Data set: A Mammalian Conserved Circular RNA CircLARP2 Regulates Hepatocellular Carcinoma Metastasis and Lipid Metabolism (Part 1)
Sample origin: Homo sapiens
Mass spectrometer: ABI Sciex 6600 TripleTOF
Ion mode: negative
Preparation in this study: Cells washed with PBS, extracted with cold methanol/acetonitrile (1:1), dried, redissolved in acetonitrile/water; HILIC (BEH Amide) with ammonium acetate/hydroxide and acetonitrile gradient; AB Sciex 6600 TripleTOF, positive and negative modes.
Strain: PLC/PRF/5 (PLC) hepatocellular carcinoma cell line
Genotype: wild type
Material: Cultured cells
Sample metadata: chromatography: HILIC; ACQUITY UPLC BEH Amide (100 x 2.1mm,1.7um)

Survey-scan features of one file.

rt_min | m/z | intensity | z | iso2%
12.86 | 951.6819 | 1.9e5 | 1 | -
12.86 | 1035.6265 | 1.8e5 | - | -
12.86 | 1275.7983 | 9.9e4 | - | -
12.88 | 796.5893 | 3.5e5 | - | -
12.88 | 1146.7937 | 2.6e5 | 1 | -
12.88 | 916.6410 | 2.5e5 | - | -
12.88 | 807.6368 | 1.8e5 | - | -
12.88 | 1478.2178 | 1.4e5 | 1 | -
12.88 | 853.6548 | 1.1e5 | - | -
12.89 | 1260.7857 | 2.6e5 | 1 | -
12.89 | 1164.7572 | 2.2e5 | - | -
12.89 | 980.6627 | 1.8e5 | 1 | -
12.89 | 857.1992 | 1.6e5 | - | -
12.89 | 746.5166 | 1.0e5 | - | -
12.91 | 626.5758 | 4.6e5 | 1 | -
12.91 | 849.6514 | 3.8e5 | 1 | -
12.91 | 890.6986 | 3.3e5 | 1 | -
12.91 | 596.5651 | 3.2e5 | 1 | -
12.91 | 1673.3668 | 2.5e5 | - | -
12.91 | 857.2350 | 2.2e5 | 1 | -
12.91 | 766.5786 | 1.6e5 | 1 | -
12.91 | 909.6436 | 1.4e5 | - | -
12.91 | 811.5698 | 1.1e5 | - | -
12.91 | 1124.6168 | 1.0e5 | - | -
12.93 | 987.6374 | 8.4e5 | - | -
12.93 | 757.5970 | 3.9e5 | - | -
12.93 | 1738.3476 | 3.5e5 | 1 | -
12.93 | 915.6355 | 3.3e5 | - | -
12.93 | 971.6613 | 2.4e5 | 1 | 38
12.93 | 1009.6278 | 1.5e5 | - | -
12.93 | 810.6044 | 1.4e5 | 1 | -
12.93 | 844.6916 | 1.3e5 | 1 | -
12.93 | 766.5420 | 1.0e5 | - | -
12.94 | 769.6262 | 1.1e6 | 1 | -
12.94 | 875.6683 | 2.6e5 | 1 | -
12.94 | 942.6507 | 2.4e5 | - | -
12.94 | 842.6751 | 2.2e5 | - | -
12.94 | 1002.6015 | 1.7e5 | 1 | -
12.94 | 837.6158 | 1.5e5 | - | -
12.94 | 1129.6292 | 1.5e5 | - | -
12.94 | 1039.6473 | 9.8e4 | - | -
12.96 | 1234.7703 | 1.1e6 | 1 | 27
12.96 | 1120.7777 | 1.0e6 | 1 | 37
12.96 | 1061.6429 | 4.2e5 | 1 | 17
12.96 | 1055.6255 | 4.1e5 | 1 | 19
12.96 | 810.5663 | 2.8e5 | - | -
12.96 | 1302.7585 | 2.6e5 | 1 | 30
12.96 | 742.5428 | 2.0e5 | - | -
12.96 | 1123.6132 | 1.9e5 | - | -
12.96 | 788.5845 | 1.6e5 | - | -
12.96 | 833.6129 | 1.5e5 | - | -
12.96 | 917.6386 | 1.4e5 | - | -
12.96 | 377.2738 | 1.2e5 | - | -
12.96 | 1022.6326 | 1.1e5 | - | -
12.96 | 1188.7695 | 1.1e5 | - | -
12.96 | 872.5704 | 1.1e5 | - | -
12.96 | 1250.7401 | 1.0e5 | 1 | -
12.96 | 824.5807 | 9.7e4 | - | -
12.98 | 1198.8090 | 9.3e5 | 1 | 29
12.98 | 1156.7542 | 2.7e5 | 1 | 51
12.98 | 802.5645 | 1.6e5 | 1 | -
12.98 | 983.6228 | 1.5e5 | - | -
12.98 | 1266.7946 | 1.5e5 | 1 | -
12.98 | 378.9195 | 1.4e5 | - | -
12.98 | 817.6198 | 1.2e5 | - | -
12.98 | 1152.8035 | 1.1e5 | 1 | -
12.98 | 1010.6345 | 1.0e5 | - | -
12.98 | 1499.9268 | 1.0e5 | - | -
13.00 | 918.6644 | 8.6e5 | 1 | -
13.00 | 870.6668 | 5.7e5 | - | -
13.00 | 248.9616 | 2.9e5 | - | -
13.00 | 310.9321 | 2.5e5 | - | -
13.00 | 1189.7701 | 2.4e5 | 1 | 33
13.00 | 650.6116 | 2.2e5 | 1 | -
13.00 | 726.6285 | 2.0e5 | - | -
13.00 | 824.6666 | 2.0e5 | 1 | -
13.00 | 882.6644 | 1.9e5 | - | -
13.00 | 908.6800 | 1.8e5 | 1 | -
13.00 | 316.9489 | 1.4e5 | - | -
13.01 | 678.6076 | 1.1e6 | 1 | 19
13.01 | 696.6181 | 1.0e6 | 1 | 16
13.01 | 732.5795 | 1.0e6 | 1 | 11
13.01 | 871.6982 | 6.5e5 | 1 | -
13.01 | 708.6183 | 5.8e5 | 1 | 15
13.01 | 840.5774 | 5.7e5 | 1 | 20
13.01 | 1086.7328 | 4.6e5 | 1 | 26
13.01 | 746.5719 | 4.3e5 | 1 | -
13.01 | 703.6026 | 1.7e5 | 1 | -
13.01 | 908.5648 | 1.5e5 | - | -
13.01 | 743.6126 | 1.3e5 | - | -
13.01 | 686.5889 | 1.2e5 | - | -
13.01 | 814.5607 | 1.0e5 | - | -
13.03 | 1494.9474 | 1.3e6 | 1 | 40
13.03 | 972.7398 | 8.7e5 | 1 | 18
13.03 | 866.5923 | 5.6e5 | 1 | -
13.03 | 682.5820 | 4.8e5 | - | -
13.03 | 778.5692 | 3.4e5 | 1 | -
13.03 | 746.4978 | 2.5e5 | - | -
13.03 | 622.5804 | 2.3e5 | 1 | -
13.03 | 831.5990 | 1.6e5 | - | -
